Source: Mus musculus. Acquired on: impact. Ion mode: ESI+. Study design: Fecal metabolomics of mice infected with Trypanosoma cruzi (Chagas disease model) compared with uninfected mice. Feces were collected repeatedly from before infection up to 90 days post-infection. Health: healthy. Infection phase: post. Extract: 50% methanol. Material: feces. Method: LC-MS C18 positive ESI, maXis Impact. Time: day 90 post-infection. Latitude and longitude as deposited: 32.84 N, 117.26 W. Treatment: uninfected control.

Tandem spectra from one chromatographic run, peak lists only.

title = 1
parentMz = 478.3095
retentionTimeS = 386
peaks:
81.076 [8]; 95.090 [8]; 104.112 [15]; 109.107 [9]; 123.120 [10]; 135.124 [12]; 145.105 [11]; 149.099 [19];
175.155 [8]; 181.031 [8]; 184.078 [29]; 189.132 [23]; 205.127 [8]; 306.282 [28]; 337.276 [100]; 338.281 [24];
411.327 [12]; 475.302 [9]
END

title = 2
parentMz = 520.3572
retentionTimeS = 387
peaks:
86.101 [5]; 104.111 [23]; 125.004 [6]; 184.077 [100]; 185.080 [6]; 502.331 [4]
END

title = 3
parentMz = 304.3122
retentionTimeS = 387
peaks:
91.059 [100]; 92.063 [7]; 212.241 [99]; 213.244 [12]
END

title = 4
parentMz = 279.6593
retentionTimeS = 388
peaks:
81.075 [14]; 86.101 [14]; 104.111 [59]; 112.995 [17]; 125.003 [20]; 131.005 [21]; 136.935 [21]; 149.022 [17];
154.945 [23]; 162.950 [13]; 172.956 [16]; 180.960 [23]; 184.076 [100]; 190.964 [15]; 198.970 [24]; 210.970 [13];
216.981 [30]; 228.981 [18]
END

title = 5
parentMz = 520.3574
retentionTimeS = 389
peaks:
86.101 [5]; 104.111 [24]; 125.004 [7]; 184.077 [100]; 185.080 [6]
END

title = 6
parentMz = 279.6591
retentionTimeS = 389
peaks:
81.075 [16]; 86.102 [24]; 93.075 [14]; 104.112 [56]; 112.995 [24]; 125.004 [26]; 131.005 [24]; 136.936 [31];
154.947 [24]; 172.956 [14]; 180.961 [16]; 184.078 [100]; 190.968 [21]; 198.971 [19]; 210.972 [14]; 216.982 [31];
228.982 [24]; 235.002 [18]
END

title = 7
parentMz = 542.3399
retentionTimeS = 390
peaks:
86.102 [6]; 104.111 [42]; 125.004 [5]; 135.122 [6]; 146.984 [14]; 147.049 [6]; 166.090 [10]; 182.086 [5];
184.078 [63]; 258.117 [5]; 321.261 [5]; 337.277 [14]; 384.261 [5]; 421.131 [6]; 483.248 [100]; 484.250 [19];
504.341 [7]; 540.326 [7]
END

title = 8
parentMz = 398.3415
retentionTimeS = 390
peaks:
79.061 [7]; 81.074 [8]; 83.092 [7]; 85.034 [100]; 86.036 [7]; 95.090 [14]; 107.092 [8]; 109.105 [10];
121.105 [7]; 135.122 [16]; 144.105 [17]; 145.104 [11]; 147.119 [8]; 149.099 [9]; 149.134 [9]; 269.178 [8];
339.258 [9]; 396.350 [15]
END

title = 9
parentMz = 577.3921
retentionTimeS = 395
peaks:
97.068 [14]; 109.069 [15]; 141.021 [35]; 142.025 [6]; 149.101 [8]; 159.031 [10]; 203.148 [9]; 231.178 [6];
238.077 [6]; 253.198 [6]; 257.195 [25]; 271.209 [13]; 365.322 [13]; 383.333 [100]; 384.336 [32]; 401.345 [24];
402.349 [8]; 575.347 [9]
END

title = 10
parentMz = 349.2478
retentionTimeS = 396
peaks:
93.073 [53]; 107.090 [63]; 109.106 [57]; 161.137 [100]; 325.212 [59]
END

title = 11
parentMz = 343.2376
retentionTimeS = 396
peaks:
81.075 [30]; 93.074 [23]; 95.090 [59]; 97.105 [63]; 107.091 [50]; 109.107 [47]; 121.104 [56]; 125.101 [100];
133.104 [25]; 135.120 [29]; 149.136 [36]; 151.114 [45]; 153.094 [36]; 161.133 [23]; 163.115 [26]; 186.227 [40];
203.132 [27]; 277.224 [34]
END

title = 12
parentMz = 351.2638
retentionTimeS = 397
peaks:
93.075 [5]; 107.090 [5]; 333.282 [7]; 349.236 [100]
END

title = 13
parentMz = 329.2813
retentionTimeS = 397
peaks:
81.075 [65]; 93.074 [30]; 95.090 [100]; 107.090 [39]; 109.106 [75]; 119.090 [25]; 121.106 [37]; 123.121 [33];
131.089 [23]; 133.105 [31]; 135.121 [38]; 145.105 [21]; 147.121 [31]; 149.137 [26]; 155.111 [26]; 161.136 [28];
261.225 [36]; 279.235 [30]
END

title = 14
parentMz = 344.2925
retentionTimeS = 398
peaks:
79.060 [22]; 81.075 [65]; 95.090 [100]; 97.106 [30]; 107.090 [50]; 109.106 [87]; 119.090 [29]; 121.105 [40];
123.120 [27]; 125.100 [42]; 133.105 [26]; 135.121 [54]; 145.105 [24]; 161.138 [21]; 203.130 [21]; 261.224 [38];
279.237 [34]; 342.375 [39]
END

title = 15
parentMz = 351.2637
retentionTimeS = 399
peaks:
123.048 [100]; 124.051 [5]; 149.064 [4]; 163.079 [4]; 305.252 [7]; 333.246 [16]; 349.237 [14]
END

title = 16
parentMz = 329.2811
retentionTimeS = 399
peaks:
81.075 [67]; 93.075 [46]; 95.090 [100]; 107.090 [42]; 109.105 [80]; 119.090 [23]; 121.105 [52]; 131.090 [21];
133.105 [29]; 135.121 [51]; 145.105 [23]; 147.120 [22]; 149.137 [22]; 155.110 [25]; 161.136 [32]; 173.125 [24];
261.224 [37]; 279.236 [23]
END

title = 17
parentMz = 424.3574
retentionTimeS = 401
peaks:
85.033 [100]; 86.037 [5]; 95.091 [8]; 104.111 [6]; 107.089 [6]; 109.105 [6]; 121.106 [8]; 133.106 [8];
144.107 [23]; 149.101 [16]; 151.079 [13]; 161.137 [6]; 184.079 [6]; 189.127 [7]; 263.238 [6]; 317.180 [7];
335.193 [15]; 353.204 [14]
END

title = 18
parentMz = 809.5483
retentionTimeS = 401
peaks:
104.110 [24]; 131.076 [52]; 132.079 [24]; 242.289 [18]; 335.189 [26]; 353.199 [37]; 390.304 [19]; 407.181 [32];
459.251 [50]; 465.331 [20]; 481.328 [42]; 511.349 [37]; 515.257 [22]; 518.325 [100]; 737.503 [98]; 738.502 [70];
807.441 [20]; 807.536 [20]
END

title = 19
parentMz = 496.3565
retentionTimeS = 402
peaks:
86.102 [5]; 104.112 [25]; 125.004 [6]; 184.077 [100]; 185.079 [7]; 313.276 [5]; 478.334 [4]
END

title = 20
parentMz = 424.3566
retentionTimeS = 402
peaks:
85.033 [35]; 122.030 [11]; 123.121 [16]; 133.101 [10]; 145.104 [10]; 147.119 [12]; 149.101 [100]; 150.104 [15];
151.080 [16]; 165.096 [11]; 175.116 [10]; 189.130 [34]; 191.112 [20]; 203.145 [15]; 317.183 [19]; 335.192 [58];
336.192 [16]; 353.202 [48]
END

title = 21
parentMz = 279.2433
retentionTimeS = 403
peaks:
67.060 [28]; 79.059 [24]; 81.075 [100]; 82.078 [7]; 91.058 [13]; 93.075 [22]; 95.090 [77]; 105.074 [13];
107.090 [12]; 109.106 [36]; 121.104 [15]; 123.122 [15]; 131.090 [12]; 135.120 [17]; 137.136 [9]; 145.106 [8];
149.135 [9]; 173.137 [8]
END

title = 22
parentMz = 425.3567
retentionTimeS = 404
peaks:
85.033 [6]; 121.105 [5]; 135.122 [5]; 149.100 [100]; 150.104 [9]; 175.115 [13]; 189.131 [30]; 190.136 [7];
201.128 [5]; 203.145 [10]; 215.146 [4]; 257.193 [7]; 335.194 [6]; 336.194 [4]
END

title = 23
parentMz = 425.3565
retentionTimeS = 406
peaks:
121.105 [9]; 145.105 [23]; 147.121 [8]; 149.100 [100]; 149.137 [12]; 150.102 [11]; 159.121 [8]; 175.115 [15];
189.132 [40]; 190.135 [7]; 203.147 [11]; 309.260 [31]; 310.265 [19]; 337.253 [8]; 355.267 [21]; 356.270 [12];
369.279 [10]; 373.277 [10]
END

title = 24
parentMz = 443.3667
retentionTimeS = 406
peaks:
105.075 [6]; 109.106 [4]; 121.106 [4]; 123.121 [5]; 135.121 [4]; 147.120 [5]; 149.100 [100]; 150.103 [13];
151.078 [7]; 161.137 [7]; 175.115 [18]; 189.131 [60]; 190.134 [8]; 191.110 [4]; 201.129 [4]; 203.147 [11];
433.282 [4]
END

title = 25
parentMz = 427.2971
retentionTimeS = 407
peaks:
121.105 [4]; 133.106 [5]; 135.121 [7]; 147.119 [5]; 149.100 [100]; 150.102 [8]; 175.115 [16]; 189.131 [43];
190.133 [8]; 203.146 [14]
END

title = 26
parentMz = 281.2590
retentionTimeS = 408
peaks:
79.059 [25]; 81.075 [93]; 83.091 [42]; 91.059 [30]; 93.074 [42]; 95.090 [100]; 97.106 [36]; 105.074 [33];
107.090 [56]; 109.105 [55]; 119.089 [45]; 121.105 [48]; 123.120 [22]; 133.105 [61]; 135.120 [44]; 147.120 [44];
149.137 [27]; 161.136 [30]
END

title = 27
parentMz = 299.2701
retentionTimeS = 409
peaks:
81.075 [59]; 83.090 [35]; 93.075 [35]; 95.090 [100]; 97.106 [36]; 105.074 [31]; 107.090 [40]; 109.105 [57];
119.090 [33]; 121.105 [42]; 123.121 [21]; 133.105 [44]; 135.121 [43]; 147.121 [34]; 149.136 [27]; 161.137 [21];
163.152 [19]; 175.153 [19]
END

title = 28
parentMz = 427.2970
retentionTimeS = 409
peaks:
81.076 [7]; 95.090 [9]; 121.104 [8]; 131.010 [5]; 132.106 [9]; 135.084 [6]; 149.100 [100]; 150.104 [7];
151.080 [8]; 175.114 [9]; 184.078 [7]; 189.130 [33]; 191.110 [8]; 203.146 [16]; 337.208 [20]; 355.218 [14];
425.272 [13]; 425.346 [8]
END

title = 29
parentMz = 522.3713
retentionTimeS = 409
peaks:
104.111 [21]; 125.004 [6]; 184.077 [100]; 185.080 [6]; 504.347 [5]
END

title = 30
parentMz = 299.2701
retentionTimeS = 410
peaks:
69.074 [23]; 81.075 [75]; 83.091 [48]; 91.059 [25]; 93.074 [50]; 95.090 [100]; 97.106 [41]; 105.074 [29];
107.090 [41]; 109.105 [68]; 119.089 [34]; 121.106 [65]; 123.121 [26]; 133.105 [57]; 135.120 [44]; 147.121 [45];
149.136 [31]; 161.136 [37]
END

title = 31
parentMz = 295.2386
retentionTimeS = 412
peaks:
79.059 [43]; 81.076 [28]; 91.059 [36]; 93.074 [74]; 95.090 [66]; 105.075 [27]; 107.090 [56]; 109.105 [40];
119.090 [27]; 121.106 [27]; 133.105 [35]; 135.121 [44]; 149.027 [58]; 151.115 [100]; 153.131 [33]; 161.136 [40];
163.114 [27]; 179.147 [96]
END

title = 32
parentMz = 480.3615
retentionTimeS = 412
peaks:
86.101 [16]; 95.090 [9]; 104.111 [59]; 109.106 [8]; 124.081 [7]; 125.004 [35]; 149.100 [16]; 165.095 [41];
166.065 [8]; 181.028 [21]; 184.077 [100]; 205.124 [9]; 231.141 [8]; 240.103 [30]; 293.272 [12]; 310.144 [13];
356.151 [37]; 357.153 [9]
END

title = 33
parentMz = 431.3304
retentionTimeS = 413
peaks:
109.105 [7]; 121.105 [9]; 133.105 [8]; 145.104 [6]; 147.121 [15]; 157.105 [25]; 159.121 [14]; 171.120 [7];
175.116 [11]; 253.198 [74]; 254.201 [15]; 255.211 [10]; 271.209 [100]; 272.211 [22]; 273.222 [10]; 355.264 [6];
413.308 [19]; 414.310 [6]
END

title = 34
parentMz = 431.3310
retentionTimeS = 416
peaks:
86.102 [16]; 95.090 [13]; 121.105 [11]; 132.107 [20]; 133.107 [14]; 139.043 [12]; 147.121 [23]; 157.105 [21];
159.121 [15]; 175.117 [14]; 253.198 [54]; 254.202 [22]; 255.212 [19]; 271.208 [100]; 272.211 [27]; 273.225 [14];
337.208 [10]; 413.305 [15]
END

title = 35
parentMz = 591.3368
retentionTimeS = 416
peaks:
180.106 [36]; 181.110 [4]; 301.158 [100]; 302.161 [21]; 303.172 [18]; 466.236 [18]; 467.238 [6]
END

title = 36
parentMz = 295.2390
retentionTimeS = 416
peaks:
79.060 [33]; 81.039 [83]; 81.075 [66]; 83.054 [23]; 91.058 [39]; 93.074 [52]; 95.053 [48]; 95.089 [28];
105.075 [51]; 107.091 [50]; 109.068 [22]; 109.105 [33]; 119.089 [28]; 133.106 [47]; 151.116 [100]; 161.136 [27];
165.132 [52]; 277.220 [36]
END

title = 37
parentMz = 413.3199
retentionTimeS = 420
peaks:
95.091 [10]; 119.089 [10]; 123.086 [6]; 123.122 [7]; 133.105 [9]; 135.120 [14]; 137.064 [100]; 138.065 [6];
147.123 [7]; 149.136 [9]; 153.131 [12]; 163.080 [16]; 175.153 [8]; 177.094 [43]; 177.175 [6]; 191.109 [15];
203.105 [6]; 203.185 [7]
END

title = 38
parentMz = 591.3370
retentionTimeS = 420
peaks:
180.106 [37]; 299.141 [8]; 301.157 [100]; 302.161 [23]; 303.172 [17]; 304.175 [5]; 466.236 [22]; 467.238 [6]
END

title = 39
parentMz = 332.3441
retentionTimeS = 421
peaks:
91.059 [83]; 92.062 [5]; 119.090 [5]; 240.272 [100]; 241.276 [13]
END

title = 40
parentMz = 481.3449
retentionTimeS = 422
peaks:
104.113 [16]; 109.106 [26]; 137.099 [12]; 147.121 [18]; 149.101 [24]; 149.136 [17]; 165.056 [12]; 165.096 [100];
191.109 [18]; 201.166 [15]; 205.125 [23]; 224.090 [17]; 231.143 [26]; 315.241 [15]; 317.250 [29]; 461.335 [14];
479.307 [29]
END

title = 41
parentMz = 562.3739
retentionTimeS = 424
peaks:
103.080 [9]; 117.097 [13]; 131.074 [62]; 133.091 [6]; 145.105 [11]; 175.137 [8]; 201.099 [9]; 230.124 [14];
259.142 [9]; 509.313 [7]; 526.340 [100]; 526.845 [41]; 527.339 [14]; 527.839 [8]; 543.354 [8]; 559.362 [14];
560.330 [11]; 560.367 [10]
END

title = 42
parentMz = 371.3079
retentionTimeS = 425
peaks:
81.074 [47]; 93.075 [41]; 95.090 [68]; 107.091 [41]; 109.105 [65]; 119.090 [47]; 121.105 [60]; 133.106 [72];
135.121 [88]; 145.106 [38]; 147.121 [100]; 149.136 [64]; 159.121 [58]; 161.136 [83]; 175.151 [46]; 187.151 [38];
201.167 [45]; 215.183 [57]
END

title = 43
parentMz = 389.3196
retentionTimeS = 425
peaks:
95.090 [26]; 107.090 [32]; 109.105 [20]; 119.089 [26]; 121.105 [34]; 133.105 [29]; 135.121 [35]; 147.120 [39];
149.136 [34]; 159.120 [21]; 161.137 [39]; 163.152 [22]; 175.151 [25]; 201.166 [29]; 215.183 [40]; 339.272 [22];
371.296 [100]; 372.299 [25]
END

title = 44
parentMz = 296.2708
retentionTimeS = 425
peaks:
81.075 [6]; 95.090 [7]; 107.091 [4]; 110.065 [25]; 147.122 [9]; 250.258 [11]; 278.250 [100]; 279.254 [13]
END

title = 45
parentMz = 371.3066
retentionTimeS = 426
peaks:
81.075 [33]; 95.090 [86]; 107.091 [100]; 109.105 [67]; 119.091 [67]; 121.106 [50]; 133.105 [64]; 135.121 [85];
147.120 [77]; 149.136 [67]; 159.121 [59]; 161.136 [66]; 175.153 [46]; 187.152 [35]; 201.167 [52]; 215.181 [72];
229.197 [34]; 261.185 [41]
END

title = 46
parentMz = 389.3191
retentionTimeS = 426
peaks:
95.089 [36]; 107.089 [29]; 109.105 [37]; 121.105 [26]; 133.105 [41]; 135.121 [70]; 145.105 [28]; 147.121 [48];
149.136 [52]; 161.136 [55]; 163.151 [24]; 201.169 [24]; 215.183 [51]; 225.047 [50]; 299.068 [25]; 321.260 [27];
339.271 [31]; 371.298 [100]
END

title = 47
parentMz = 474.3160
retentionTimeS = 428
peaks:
95.091 [16]; 107.090 [20]; 109.107 [21]; 131.075 [16]; 133.105 [15]; 147.123 [14]; 149.101 [26]; 159.119 [13];
160.060 [14]; 165.094 [65]; 191.111 [17]; 201.100 [21]; 230.120 [24]; 249.101 [16]; 389.253 [13]; 438.289 [100];
438.792 [81]; 439.293 [35]
END

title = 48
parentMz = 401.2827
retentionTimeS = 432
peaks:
81.074 [4]; 123.087 [4]; 135.121 [7]; 147.120 [6]; 149.138 [4]; 151.079 [100]; 152.083 [14]; 177.096 [8];
191.110 [35]; 192.113 [4]; 205.126 [17]
END

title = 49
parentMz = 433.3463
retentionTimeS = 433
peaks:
95.090 [5]; 121.105 [5]; 135.120 [4]; 147.121 [12]; 159.121 [10]; 161.137 [20]; 173.136 [8]; 255.214 [100];
256.217 [23]; 273.224 [86]; 274.229 [18]; 357.280 [5]; 415.323 [17]; 416.327 [4]
END

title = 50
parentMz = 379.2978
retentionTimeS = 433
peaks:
123.048 [100]; 124.053 [11]; 137.063 [6]; 163.078 [4]; 333.281 [6]; 361.277 [16]; 362.281 [5]
END

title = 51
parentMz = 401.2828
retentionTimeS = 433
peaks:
95.091 [5]; 107.090 [8]; 109.105 [6]; 123.086 [6]; 135.120 [4]; 147.120 [4]; 149.136 [4]; 150.072 [5];
151.080 [100]; 152.085 [7]; 161.140 [5]; 175.148 [5]; 177.096 [8]; 191.110 [44]; 192.116 [7]; 203.111 [4];
205.125 [13]; 257.234 [5]
END

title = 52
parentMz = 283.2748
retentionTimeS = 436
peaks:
69.076 [30]; 79.060 [20]; 81.075 [36]; 83.091 [33]; 93.074 [51]; 95.090 [58]; 97.068 [31]; 97.106 [26];
107.090 [64]; 109.105 [36]; 121.105 [74]; 125.101 [27]; 135.121 [100]; 139.116 [33]; 149.137 [62]; 153.132 [26];
163.153 [30]; 177.169 [18]
END

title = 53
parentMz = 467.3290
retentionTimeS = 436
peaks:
194.130 [8]; 315.231 [5]; 317.247 [100]; 318.251 [26]; 464.308 [6]; 465.300 [10]
END

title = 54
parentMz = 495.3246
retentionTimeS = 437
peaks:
95.090 [30]; 98.989 [50]; 155.014 [100]; 184.077 [39]; 191.109 [30]; 203.110 [29]; 355.197 [41]; 478.301 [28];
493.315 [79]
END

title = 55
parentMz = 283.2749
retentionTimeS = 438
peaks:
69.076 [33]; 79.060 [31]; 81.075 [53]; 83.091 [68]; 93.074 [72]; 95.091 [80]; 97.070 [54]; 97.106 [60];
107.090 [91]; 109.106 [53]; 111.085 [44]; 121.105 [100]; 125.100 [27]; 135.121 [93]; 139.116 [41]; 149.137 [79];
153.132 [25]; 163.152 [43]
END

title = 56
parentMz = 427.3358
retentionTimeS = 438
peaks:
135.121 [6]; 151.079 [100]; 152.083 [10]; 165.095 [7]; 177.094 [5]; 191.110 [21]; 205.126 [12]; 339.220 [6]
END

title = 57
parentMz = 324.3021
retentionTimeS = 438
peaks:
62.066 [5]; 67.060 [9]; 79.060 [6]; 81.075 [21]; 91.059 [6]; 93.075 [8]; 95.090 [27]; 107.090 [6];
109.105 [18]; 121.106 [7]; 123.121 [5]; 133.105 [8]; 135.121 [7]; 184.210 [10]; 186.225 [100]; 187.228 [9];
306.282 [29]; 307.268 [11]
END

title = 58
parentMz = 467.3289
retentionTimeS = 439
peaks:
194.131 [8]; 317.248 [100]; 318.253 [17]; 465.298 [21]
END

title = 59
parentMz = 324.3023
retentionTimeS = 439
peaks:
67.060 [12]; 79.059 [9]; 81.075 [37]; 91.059 [8]; 93.075 [12]; 95.090 [45]; 107.090 [9]; 109.105 [21];
119.090 [9]; 121.105 [8]; 123.121 [8]; 133.105 [12]; 135.121 [8]; 147.121 [9]; 184.209 [10]; 186.225 [100];
306.282 [35]; 307.271 [12]
END

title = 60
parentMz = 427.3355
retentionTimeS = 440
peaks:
81.074 [8]; 107.086 [6]; 109.106 [8]; 133.104 [8]; 135.122 [11]; 149.136 [8]; 151.080 [100]; 152.085 [10];
153.058 [9]; 165.094 [7]; 175.114 [9]; 177.093 [16]; 191.110 [25]; 205.125 [13]; 215.184 [6]; 271.207 [6];
339.227 [13]; 357.233 [14]
END
